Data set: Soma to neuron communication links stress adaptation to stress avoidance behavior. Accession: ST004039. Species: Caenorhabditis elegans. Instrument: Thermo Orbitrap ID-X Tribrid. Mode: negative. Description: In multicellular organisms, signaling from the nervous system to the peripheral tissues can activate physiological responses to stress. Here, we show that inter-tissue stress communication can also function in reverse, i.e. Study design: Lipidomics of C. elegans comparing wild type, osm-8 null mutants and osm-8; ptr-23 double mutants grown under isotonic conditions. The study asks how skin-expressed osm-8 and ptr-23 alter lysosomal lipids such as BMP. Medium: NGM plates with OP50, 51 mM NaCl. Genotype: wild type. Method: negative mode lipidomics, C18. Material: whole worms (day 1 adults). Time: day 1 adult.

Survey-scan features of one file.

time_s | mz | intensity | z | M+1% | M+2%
604 | 485.311 | 5.1e4 | - | - | -
604 | 416.200 | 4.9e4 | - | - | -
606 | 669.473 | 1.3e5 | 1 | 43 | -
606 | 756.517 | 1.1e5 | - | - | -
606 | 776.522 | 9.9e4 | - | - | -
606 | 471.332 | 5.0e4 | - | - | -
606 | 402.221 | 4.7e4 | - | - | -
606 | 321.192 | 4.7e4 | - | - | -
606 | 389.145 | 4.5e4 | - | - | -
607 | 728.523 | 4.4e5 | 1 | 52 | -
607 | 778.538 | 4.1e5 | 1 | 45 | -
607 | 589.322 | 1.1e5 | - | - | -
607 | 789.608 | 7.8e4 | - | - | -
607 | 302.169 | 5.8e4 | - | - | -
607 | 455.301 | 5.5e4 | - | - | -
609 | 648.324 | 2.2e5 | 1 | 48 | -
609 | 692.323 | 7.6e4 | - | - | -
609 | 731.386 | 6.9e4 | - | - | -
609 | 589.286 | 5.7e4 | - | - | -
609 | 561.328 | 5.5e4 | - | - | -
609 | 353.306 | 5.4e4 | - | - | -
609 | 401.290 | 4.8e4 | - | - | -
610 | 844.509 | 2.0e5 | 1 | 40 | -
610 | 759.517 | 1.8e5 | - | - | -
610 | 1348.842 | 1.5e5 | - | - | -
610 | 585.298 | 8.8e4 | - | - | -
610 | 798.528 | 8.6e4 | - | - | -
610 | 591.302 | 6.6e4 | - | - | -
610 | 397.259 | 6.2e4 | - | - | -
610 | 301.093 | 5.7e4 | - | - | -
610 | 467.337 | 5.3e4 | - | - | -
610 | 460.263 | 5.0e4 | - | - | -
612 | 673.480 | 1.5e5 | - | - | -
612 | 762.543 | 9.4e4 | - | - | -
612 | 334.159 | 5.5e4 | - | - | -
612 | 295.155 | 4.8e4 | - | - | -
613 | 779.486 | 1.4e5 | - | - | -
613 | 838.559 | 1.1e5 | 1 | 51 | -
613 | 809.516 | 7.8e4 | - | - | -
613 | 427.197 | 7.7e4 | - | - | -
613 | 471.296 | 5.7e4 | - | - | -
613 | 253.181 | 5.1e4 | - | - | -
613 | 399.311 | 4.7e4 | - | - | -
615 | 702.473 | 1.3e5 | - | - | -
615 | 409.295 | 5.4e4 | - | - | -
615 | 274.101 | 5.1e4 | - | - | -
615 | 383.316 | 4.9e4 | - | - | -
616 | 705.473 | 2.6e5 | 1 | 50 | -
616 | 722.464 | 1.7e5 | 1 | 53 | -
616 | 934.577 | 1.1e5 | 1 | 70 | -
616 | 707.490 | 9.4e4 | - | - | -
616 | 445.280 | 6.5e4 | - | - | -
616 | 476.258 | 5.7e4 | - | - | -
618 | 861.548 | 1.2e5 | - | - | -
618 | 808.512 | 1.2e5 | - | - | -
618 | 781.503 | 7.7e4 | - | - | -
618 | 910.577 | 5.6e4 | - | - | -
618 | 284.122 | 4.7e4 | - | - | -
619 | 816.554 | 1.6e5 | 1 | 68 | -
619 | 792.566 | 7.6e4 | - | - | -
619 | 531.244 | 6.2e4 | - | - | -
621 | 555.383 | 1.7e5 | - | - | -
621 | 897.548 | 1.2e5 | 1 | 50 | -
621 | 748.512 | 7.3e4 | 1 | 77 | -
621 | 469.244 | 4.6e4 | - | - | -
622 | 685.480 | 2.0e5 | 1 | 42 | -
624 | 724.491 | 3.2e5 | 1 | 45 | -
624 | 313.078 | 2.8e5 | - | - | -
624 | 791.591 | 9.0e4 | - | - | -
624 | 297.047 | 8.5e4 | - | - | -
624 | 314.077 | 4.6e4 | - | - | -
625 | 699.496 | 5.9e4 | - | - | -
625 | 457.317 | 5.3e4 | - | - | -
627 | 948.593 | 2.8e5 | 1 | 50 | -
627 | 849.620 | 1.3e5 | 1 | 65 | -
627 | 365.342 | 4.5e4 | - | - | -
628 | 760.512 | 1.6e5 | - | - | -
628 | 764.543 | 7.1e4 | - | - | -
628 | 643.551 | 6.2e4 | - | - | -
628 | 499.291 | 5.5e4 | - | - | -
630 | 787.629 | 3.8e5 | 1 | 52 | 15
630 | 700.323 | 2.6e5 | 1 | 34 | -
630 | 728.523 | 1.7e5 | 1 | 54 | -
630 | 598.305 | 1.4e5 | 1 | 46 | -
630 | 761.513 | 1.3e5 | - | - | -
632 | 766.538 | 3.9e5 | 1 | 46 | 11
632 | 323.150 | 4.7e4 | - | - | -
633 | 786.528 | 3.1e5 | 1 | 53 | -
633 | 421.329 | 1.7e5 | - | - | -
633 | 742.539 | 5.9e4 | - | - | -
633 | 453.394 | 5.2e4 | - | - | -
635 | 735.496 | 3.7e5 | - | - | -
635 | 910.577 | 1.9e5 | 1 | 49 | -
635 | 573.473 | 6.9e4 | - | - | -
635 | 465.234 | 4.8e4 | - | - | -
636 | 499.473 | 3.3e5 | 1 | 25 | -
636 | 776.522 | 1.8e5 | 1 | 46 | -
636 | 726.507 | 1.6e5 | 1 | 22 | -
636 | 814.559 | 1.1e5 | 1 | 59 | -
639 | 688.491 | 4.3e5 | 1 | 38 | -
639 | 754.538 | 1.7e5 | 1 | 51 | -
639 | 795.646 | 8.7e4 | - | - | -
639 | 453.358 | 4.6e4 | - | - | -
641 | 410.363 | 2.4e5 | 1 | 28 | -
641 | 885.548 | 1.2e5 | - | - | -
641 | 657.530 | 8.7e4 | - | - | -
641 | 711.496 | 5.9e4 | - | - | -
641 | 872.561 | 5.7e4 | - | - | -
641 | 476.258 | 4.9e4 | - | - | -
641 | 270.215 | 4.6e4 | - | - | -
642 | 271.155 | 1.3e5 | - | - | -
642 | 1482.052 | 5.4e4 | - | - | -
642 | 782.533 | 4.6e4 | - | - | -
644 | 707.488 | 1.9e5 | 1 | 57 | -
644 | 794.494 | 1.2e5 | - | - | -
644 | 798.528 | 1.0e5 | - | - | -
644 | 743.485 | 8.1e4 | - | - | -
644 | 960.592 | 5.3e4 | - | - | -
644 | 254.220 | 4.8e4 | - | - | -
645 | 737.512 | 4.0e5 | - | - | -
645 | 662.476 | 1.4e5 | - | - | -
645 | 365.267 | 4.9e4 | - | - | -
645 | 415.306 | 4.9e4 | - | - | -
645 | 295.155 | 4.6e4 | - | - | -
645 | 517.229 | 4.5e4 | - | - | -
647 | 749.511 | 2.1e5 | - | - | -
647 | 898.577 | 1.1e5 | 1 | 65 | -
647 | 744.517 | 1.0e5 | - | - | -
647 | 483.332 | 6.2e4 | - | - | -
647 | 290.132 | 5.2e4 | - | - | -
647 | 448.227 | 4.8e4 | - | - | -
648 | 770.533 | 2.0e5 | 1 | 55 | -
648 | 747.517 | 1.3e5 | 1 | 47 | -
648 | 820.510 | 8.8e4 | - | - | -
648 | 281.103 | 5.2e4 | - | - | -
648 | 469.244 | 4.8e4 | - | - | -
650 | 1490.022 | 5.2e4 | - | - | -
650 | 511.400 | 5.2e4 | - | - | -
650 | 573.328 | 4.6e4 | - | - | -
651 | 778.559 | 1.0e5 | - | - | -
651 | 836.543 | 9.8e4 | - | - | -
651 | 397.295 | 6.8e4 | - | - | -
651 | 380.353 | 6.8e4 | - | - | -
653 | 600.520 | 1.3e5 | - | - | -
653 | 311.113 | 5.2e4 | - | - | -
653 | 434.211 | 5.2e4 | - | - | -
653 | 439.306 | 4.9e4 | - | - | -
653 | 551.270 | 4.6e4 | - | - | -
654 | 832.510 | 3.0e5 | 1 | 41 | -
654 | 313.202 | 8.6e4 | - | - | -
654 | 475.291 | 7.7e4 | - | - | -
654 | 447.187 | 6.5e4 | - | - | -
654 | 559.312 | 6.2e4 | - | - | -
654 | 784.549 | 5.0e4 | - | - | -
654 | 520.284 | 4.9e4 | - | - | -
656 | 840.574 | 4.6e5 | 1 | 59 | 13
656 | 461.202 | 1.0e5 | - | - | -
656 | 343.249 | 8.1e4 | - | - | -
656 | 455.374 | 5.3e4 | - | - | -
656 | 473.202 | 5.1e4 | - | - | -
656 | 471.332 | 5.0e4 | - | - | -
657 | 598.505 | 1.1e5 | - | - | -
657 | 538.483 | 5.9e4 | - | - | -
657 | 483.369 | 5.1e4 | - | - | -
657 | 478.237 | 5.0e4 | - | - | -
657 | 474.286 | 4.9e4 | - | - | -
659 | 700.323 | 3.1e5 | 1 | 36 | -
659 | 425.399 | 1.9e5 | 1 | 35 | -
660 | 824.544 | 1.1e5 | 1 | 53 | -
660 | 651.251 | 8.9e4 | 1 | 60 | -
660 | 499.327 | 4.9e4 | - | - | -
662 | 778.538 | 2.1e5 | - | - | -
662 | 399.311 | 5.2e4 | - | - | -
664 | 716.523 | 2.3e5 | 1 | 48 | -
664 | 804.552 | 1.7e5 | 1 | 40 | -
665 | 960.593 | 2.0e5 | 1 | 54 | 21
665 | 864.575 | 1.9e5 | 1 | 71 | -
665 | 878.545 | 1.2e5 | - | - | -
667 | 376.169 | 5.3e4 | - | - | -
668 | 664.396 | 2.6e5 | 1 | 40 | -
670 | 657.473 | 1.8e5 | - | - | -
670 | 881.566 | 5.2e4 | - | - | -
670 | 846.525 | 4.9e4 | - | - | -
671 | 662.476 | 3.8e5 | 1 | 36 | -
671 | 812.544 | 1.4e5 | 1 | 43 | -
671 | 720.497 | 1.0e5 | - | - | -
671 | 481.426 | 6.7e4 | - | - | -
671 | 325.275 | 5.7e4 | - | - | -
671 | 563.307 | 5.0e4 | - | - | -
671 | 281.176 | 4.6e4 | - | - | -
673 | 936.593 | 1.4e5 | 1 | 46 | -
673 | 657.530 | 6.5e4 | - | - | -
673 | 411.202 | 5.6e4 | - | - | -
673 | 294.179 | 4.6e4 | - | - | -
674 | 836.543 | 8.9e4 | 1 | 60 | -
674 | 898.578 | 8.5e4 | - | - | -
674 | 559.348 | 5.0e4 | - | - | -
676 | 775.596 | 1.9e5 | 1 | 44 | -
676 | 740.523 | 7.4e4 | - | - | -
677 | 746.512 | 4.4e5 | 1 | 51 | 18
